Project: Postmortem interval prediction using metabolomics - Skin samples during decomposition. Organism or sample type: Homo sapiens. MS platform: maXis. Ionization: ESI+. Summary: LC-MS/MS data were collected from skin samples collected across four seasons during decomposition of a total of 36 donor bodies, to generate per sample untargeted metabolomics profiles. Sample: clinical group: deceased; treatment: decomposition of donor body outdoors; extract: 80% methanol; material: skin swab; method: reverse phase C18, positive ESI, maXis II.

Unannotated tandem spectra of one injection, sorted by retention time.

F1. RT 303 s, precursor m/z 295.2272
strong (>30%): 295.223 277.213
medium (5-30%): 293.183 293.148 279.225 277.171 261.204 259.201 250.129 243.210 239.172 233.228 195.101 171.136 168.098 154.083 151.116 140.840 139.116 139.097 107.048 96.093

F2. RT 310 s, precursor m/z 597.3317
strong (>30%): 597.324 595.343 595.286 277.221
medium (5-30%): 565.307 521.269 407.046 397.080 369.266 353.214 337.116 321.214 283.114 262.111 253.147 245.134 243.046 227.132 177.135 163.073 139.106 123.072

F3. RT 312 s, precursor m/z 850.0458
strong (>30%): 808.001 437.191
medium (5-30%): 808.996 808.966 439.195 438.188 415.221
weak (<5%): 675.959 635.971 451.239 446.224 438.246 437.252 437.097 437.066 435.327 433.259 428.262 379.147 283.113 223.153 123.076

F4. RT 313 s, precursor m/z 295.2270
strong (>30%): 295.223 293.207 279.235 277.216
medium (5-30%): 277.152 259.181 241.184 224.185 212.134 189.103 177.165 171.120 165.091 157.100 151.098 147.128 123.048 97.065 97.046 95.089 93.068 79.057

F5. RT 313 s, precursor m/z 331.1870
strong (>30%): 331.185 149.061
medium (5-30%): 329.214 315.121 295.222 293.203 279.237 278.236 265.245 241.040 197.009 190.079 185.080 171.118 168.082 151.095 150.061 148.057 135.114 125.104 119.075 105.039

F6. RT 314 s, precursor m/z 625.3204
strong (>30%): 625.311
medium (5-30%): 622.027 437.214 337.105
weak (<5%): 623.375 623.323 623.271 621.989 609.438 438.218 381.138 339.243 335.210 313.149 309.174 309.153 297.239 279.230 279.191 277.218 247.206 211.091

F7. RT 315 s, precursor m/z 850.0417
strong (>30%): 850.051 807.999
medium (5-30%): 809.017 808.942 675.961 563.964 550.337 543.956 535.183 471.970 440.019 379.004 359.935 355.963 319.939 299.924 283.154 250.915 248.914 247.080 177.987 175.991

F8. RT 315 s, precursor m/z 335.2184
strong (>30%): 335.216
weak (<5%): 333.210 333.171 311.119 277.211 270.200 247.088 245.215 235.136 225.077 195.101 157.106 149.063 149.045 149.030 143.111 135.121 131.866 121.106 105.035 97.020 95.082

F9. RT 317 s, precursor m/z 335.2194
strong (>30%): 335.218
weak (<5%): 333.206 333.172 317.218 309.212 301.186 294.246 275.133 263.144 257.095 251.130 243.135 213.121 205.131 187.081 184.058 148.059 136.122 120.078 105.064 105.034 84.026

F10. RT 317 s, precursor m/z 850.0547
strong (>30%): 808.005
medium (5-30%): 810.008 809.018 808.924 807.878 675.992 655.983 583.953 583.932 563.963 523.934 504.281 431.952 414.245 357.241 319.943 299.938 264.927 254.950 248.927 229.132 177.080

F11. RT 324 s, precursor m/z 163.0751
strong (>30%): 105.032

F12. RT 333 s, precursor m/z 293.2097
strong (>30%): 293.207
medium (5-30%): 289.865 277.189 276.222 229.151 207.214 189.114 149.060 136.081 126.070 125.094 122.094
weak (<5%): 291.274 291.041 275.196 203.144 199.140 195.129 167.106 140.066 95.089 93.069

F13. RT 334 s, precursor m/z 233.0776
strong (>30%): 233.075
medium (5-30%): 217.202 105.040
weak (<5%): 196.923 189.126 151.152

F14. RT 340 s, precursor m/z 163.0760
strong (>30%): 163.072 105.035
medium (5-30%): 122.073 104.968

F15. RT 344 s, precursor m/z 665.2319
strong (>30%): 351.120 337.104
medium (5-30%): 352.120 338.108
weak (<5%): 663.533 663.420 629.258 423.184 401.201 371.213 371.189 354.118 353.119 353.059 350.345 339.134 337.239 337.014 267.093 232.126 172.120 133.077

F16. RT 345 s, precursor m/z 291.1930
strong (>30%): 291.191
medium (5-30%): 275.199
weak (<5%): 275.107 257.194 251.090 245.108 238.957 236.772 219.174 191.137 171.120 169.119 160.192 145.098 137.107 137.083 123.115 121.104 119.071 99.077

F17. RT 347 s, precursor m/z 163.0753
strong (>30%): 163.077
medium (5-30%): 105.034

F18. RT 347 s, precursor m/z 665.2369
strong (>30%): 351.115 337.105
medium (5-30%): 663.414 663.267 663.035 662.026 661.985 367.180 353.110 352.120 351.247 339.126 338.100 337.049 335.185 334.200 333.193
weak (<5%): 663.299 335.210 334.147 311.314 303.245

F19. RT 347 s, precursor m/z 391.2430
strong (>30%): 391.243 303.208
medium (5-30%): 389.708 389.184 385.197 375.220 370.183 367.188 356.179 355.235 350.136 343.189 337.132 313.271 290.197 247.125 183.109 178.093 177.101 149.028 118.084 109.100

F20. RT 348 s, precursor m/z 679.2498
strong (>30%): 365.133 337.106
medium (5-30%): 366.142 366.092 338.101
weak (<5%): 677.384 421.281 407.158 385.195 381.139 367.188 367.148 367.124 366.267 365.015 351.120 339.121 338.042 335.224 335.186 334.214 269.214

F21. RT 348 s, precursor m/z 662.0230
strong (>30%): 662.023 337.104
medium (5-30%): 660.344 659.384 572.973 435.266 368.187 367.169 365.152 351.118 346.177 345.161 337.065 335.216 333.199 312.186 293.188 238.212 227.120 211.123 140.033 139.111

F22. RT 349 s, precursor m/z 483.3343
strong (>30%): 481.326 466.347 465.315 363.276 342.227 338.236 333.261 311.216 300.293 296.262 293.209 288.177 279.200 268.087 227.123 213.139 212.055 193.147 181.048 174.119 147.113 131.090

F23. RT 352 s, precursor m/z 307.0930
strong (>30%): 291.244 290.200 289.236 282.132 279.231 278.247 273.095 267.226 265.176 262.214 261.183 260.233 245.200 221.175 201.124 195.052 181.160 179.055 177.104 163.072 105.033 105.020

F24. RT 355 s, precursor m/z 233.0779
strong (>30%): 233.078
medium (5-30%): 207.058 179.106 102.024
weak (<5%): 133.088 125.092 101.052

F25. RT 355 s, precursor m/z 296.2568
strong (>30%): 296.253 294.279 279.235 278.220 277.209 153.127
medium (5-30%): 294.219 280.239 264.760 261.210 239.240 234.235 217.014 181.122 177.156 161.130 127.078 125.097 114.064 105.072 97.062 95.084

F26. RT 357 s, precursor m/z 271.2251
strong (>30%): 271.222
medium (5-30%): 253.209 252.222 235.190 235.157 225.226 217.193 205.189 203.053 177.153 169.161 155.095 149.133 149.112 149.055 135.110 135.077 113.078 107.081 99.072 98.088 83.084

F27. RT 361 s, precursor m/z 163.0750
strong (>30%): 163.077 105.035

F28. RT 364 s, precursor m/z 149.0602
strong (>30%): 149.058 105.034
medium (5-30%): 122.003

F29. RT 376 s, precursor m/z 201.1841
strong (>30%): 201.182
medium (5-30%): 121.107 103.076 89.062
weak (<5%): 183.173 183.140 182.165 167.150 163.140 146.123 135.110 135.087 131.104 126.094 116.008 113.097 107.077 101.062 96.087 95.089 89.048 85.064

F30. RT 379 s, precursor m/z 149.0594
strong (>30%): 149.062
medium (5-30%): 121.026 105.035

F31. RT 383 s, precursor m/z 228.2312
strong (>30%): 228.232
medium (5-30%): 209.193 209.153 203.071 193.129 86.104
weak (<5%): 109.089

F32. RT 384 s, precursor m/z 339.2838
strong (>30%): 337.104
medium (5-30%): 337.017 297.208 283.135 263.236 259.101 252.222 245.231 207.129 180.139 179.180 176.153 173.129 166.160 123.109 109.101 109.024 103.890 99.070
weak (<5%): 323.230 112.119 86.052

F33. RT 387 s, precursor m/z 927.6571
strong (>30%): 924.011 632.427 631.420 386.293 371.211 353.194 335.185 260.131
medium (5-30%): 925.525 925.028 923.975 923.014 772.903 633.411 632.308 631.343 631.270 543.356 386.260 352.287 230.165 224.127

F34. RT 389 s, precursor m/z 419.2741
strong (>30%): 419.275
medium (5-30%): 371.215 319.217 163.077 163.048
weak (<5%): 417.359 394.148 390.939 367.117 349.152 339.211 333.177 301.162 293.130 275.084 252.173 251.006 164.071 139.114 127.039 121.104 88.031

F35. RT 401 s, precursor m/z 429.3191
strong (>30%): 429.320
medium (5-30%): 422.217 411.346 310.260 297.109 267.175 265.262 259.168 257.210 255.216 251.168 245.166 243.124 217.199 195.062 179.107 178.163 144.059 135.082 132.103 123.120 97.027

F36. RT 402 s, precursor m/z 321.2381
strong (>30%): 321.237
medium (5-30%): 305.250 207.173
weak (<5%): 319.221 281.244 249.239 249.173 235.128 221.199 208.158 205.159 187.155 179.147 175.146 151.079 139.093 119.078 111.078 107.083 105.072 93.069 89.061

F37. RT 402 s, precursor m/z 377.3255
strong (>30%): 195.123 195.079 133.086
medium (5-30%): 373.167 334.314 333.269 321.236 319.293 315.296 273.211 271.264 271.235 196.125 181.058 177.105 170.112 151.101 149.062 141.151 113.136 107.066 89.064

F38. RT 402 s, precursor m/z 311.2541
strong (>30%): 311.253
medium (5-30%): 309.208 293.212 293.156 291.268 247.244 240.982 233.067 185.121 169.126 161.133 149.140 121.093 99.079
weak (<5%): 297.238 291.207 267.044 264.972 259.204 223.134 165.089 149.064

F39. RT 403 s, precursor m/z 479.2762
strong (>30%): 479.272 349.142 219.004
medium (5-30%): 424.223 423.212 406.206 405.205 293.077 275.070 249.122 237.013 220.010 200.997 193.058 191.012 173.001 137.001
weak (<5%): 477.322 405.145 350.135 247.064 175.018

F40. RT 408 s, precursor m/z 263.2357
strong (>30%): 263.232
medium (5-30%): 245.216 179.174 175.140 162.103 109.005 107.089 97.064

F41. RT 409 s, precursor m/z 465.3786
strong (>30%): 283.174 183.208 177.110 133.086
medium (5-30%): 463.304 447.333 447.308 431.258 417.319 284.170 283.113 277.212 271.272 266.218 179.122 169.051 164.025 132.067 113.123 105.033 89.063 85.100

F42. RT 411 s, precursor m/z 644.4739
strong (>30%): 644.468 236.147
medium (5-30%): 642.475 642.273 641.498 641.471 641.386 474.376 365.133 263.132 237.152 237.112 141.099 100.081 95.013
weak (<5%): 642.429 445.242 406.251 388.204 293.209 222.150 171.124

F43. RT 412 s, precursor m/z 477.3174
strong (>30%): 477.319 336.223 335.218 247.125
medium (5-30%): 461.313 417.292 317.212 297.146 261.104 238.217 200.109 199.117 197.139 191.132 184.109 183.098 177.109 160.109 133.042 127.150 123.110 102.060

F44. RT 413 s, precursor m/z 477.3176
strong (>30%): 477.314 335.214 247.124 233.107 219.140
medium (5-30%): 475.284 462.348 461.308 418.303 417.298 417.248 349.166 343.219 317.204 285.171 268.080 247.042 195.055 191.173 164.105 163.141 162.078

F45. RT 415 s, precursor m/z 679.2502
strong (>30%): 677.487 365.136 337.103
medium (5-30%): 677.423 366.145 356.279 351.216 249.115 195.100 184.065
weak (<5%): 676.485 676.446 528.264 507.332 367.131 366.096 355.288 339.109 338.113 338.090 277.214 251.123

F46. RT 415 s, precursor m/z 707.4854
strong (>30%): 707.496 365.131
medium (5-30%): 367.144 366.132 365.082 337.107 293.196
weak (<5%): 704.466 409.257 393.216 390.251 355.271 352.116 337.063 325.198 303.217 276.173 267.130 251.039 239.162 181.090 177.126

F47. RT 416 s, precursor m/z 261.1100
strong (>30%): 261.106
medium (5-30%): 215.140 203.177

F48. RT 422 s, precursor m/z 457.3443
strong (>30%): 457.345
medium (5-30%): 454.375 437.327 411.313 309.196 298.265 237.165 231.166 229.094 203.015 178.974 175.089 156.101 135.115 112.121
weak (<5%): 424.313 415.390 351.210 327.219 258.207 215.021 213.099

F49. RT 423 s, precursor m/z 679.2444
strong (>30%): 677.479 365.133 337.103
medium (5-30%): 677.408 677.358 366.137 338.111 195.103
weak (<5%): 561.871 384.267 367.133 365.041 362.792 339.084 337.280 295.215 293.208 285.264 251.123 250.106 166.096 159.117

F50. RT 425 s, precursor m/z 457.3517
strong (>30%): 457.350
medium (5-30%): 455.380 455.334 455.220 454.400 439.355 419.316 413.292 393.312 355.303 325.284 293.281 281.236 281.194 214.998 203.162 203.130 189.121 184.072 168.130 159.079 125.101

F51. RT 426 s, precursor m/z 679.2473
strong (>30%): 365.135 337.102
medium (5-30%): 677.468 677.413 367.126 366.133 338.118 338.094
weak (<5%): 676.446 562.349 554.334 521.280 489.326 423.238 337.032 335.183 305.081 295.209 279.236 243.098 207.129 178.128

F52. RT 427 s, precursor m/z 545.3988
strong (>30%): 545.391 337.102
medium (5-30%): 543.325 407.323 337.027 336.997 329.194 311.183 279.164 271.107 267.124 241.178 233.079 233.010 228.111 227.141 197.084 175.063 167.078 109.101 100.965 85.100

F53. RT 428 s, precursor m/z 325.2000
strong (>30%): 323.238 308.246 307.250 307.204 290.181 269.105 261.255 182.151 179.170 159.117 151.145 147.116 110.101 109.062 102.027
medium (5-30%): 323.166 289.255 247.234 227.123 187.102 165.079 123.108

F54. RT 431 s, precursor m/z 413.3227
strong (>30%): 413.321
medium (5-30%): 411.362 395.306 295.147 279.215 261.270 249.203 189.159 175.143 139.151 131.058 113.004 93.072
weak (<5%): 397.346 393.369 378.304 267.268 244.185 197.154 163.113 148.067 137.126

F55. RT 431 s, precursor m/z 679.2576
strong (>30%): 365.135 337.102
medium (5-30%): 677.427 366.142 338.100 337.060
weak (<5%): 677.461 677.382 439.271 392.200 367.237 367.072 365.050 364.119 353.260 347.256 331.161 281.115 251.105 249.116 232.192 223.098

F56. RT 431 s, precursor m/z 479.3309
strong (>30%): 479.328 325.194 221.115 214.084 167.066 123.080
medium (5-30%): 477.362 477.318 351.188 337.235 335.213 326.200 319.205 236.133 235.118 207.101 183.087 177.120 165.088 164.055 159.057 124.085

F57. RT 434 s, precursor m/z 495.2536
strong (>30%): 495.260 439.190
medium (5-30%): 493.334 493.299 492.328 479.368 446.466 383.130 365.136 329.225 308.297 263.244 235.159 210.143 203.152 195.138 195.102 185.137 183.041 179.105 159.102 97.095

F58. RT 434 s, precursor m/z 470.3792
strong (>30%): 298.272
medium (5-30%): 468.434 299.276 189.114
weak (<5%): 468.335 452.367 451.361 435.324 303.233 299.225 280.267 278.170 277.198 245.138 228.120 211.128 207.202 199.080 143.074 121.099 117.072 99.035

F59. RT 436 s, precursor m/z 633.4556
strong (>30%): 633.452
medium (5-30%): 631.446 631.403 337.095 335.217
weak (<5%): 630.465 421.256 393.278 341.304 338.108 337.147 336.218 334.257 332.206 317.196 305.167 291.124 289.176 282.225 263.234 235.139 196.187

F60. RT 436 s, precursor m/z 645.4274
strong (>30%): 365.139 333.209
medium (5-30%): 643.468 643.428 630.438 473.323 436.350 366.132 363.144 362.269 351.211 343.270 338.112 318.216 281.133 263.114 248.136 247.127 221.116 195.104 155.098 117.091

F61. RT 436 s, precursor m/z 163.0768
strong (>30%): 163.073 105.024
medium (5-30%): 105.010

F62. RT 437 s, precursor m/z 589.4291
strong (>30%): 589.427
medium (5-30%): 411.361 279.237 277.219
weak (<5%): 587.375 586.479 555.399 401.265 307.269 295.221 293.166 278.144 267.141 261.104 249.144 235.238 221.123 189.117 177.087 173.117 168.024 107.091

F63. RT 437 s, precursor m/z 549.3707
strong (>30%): 549.374 337.107
medium (5-30%): 547.376 546.410 546.330 546.156 532.351 531.376 529.411 363.282 338.098 337.052 305.123 269.143 233.225 233.143 233.075 233.047 179.042 139.111 117.094 112.062
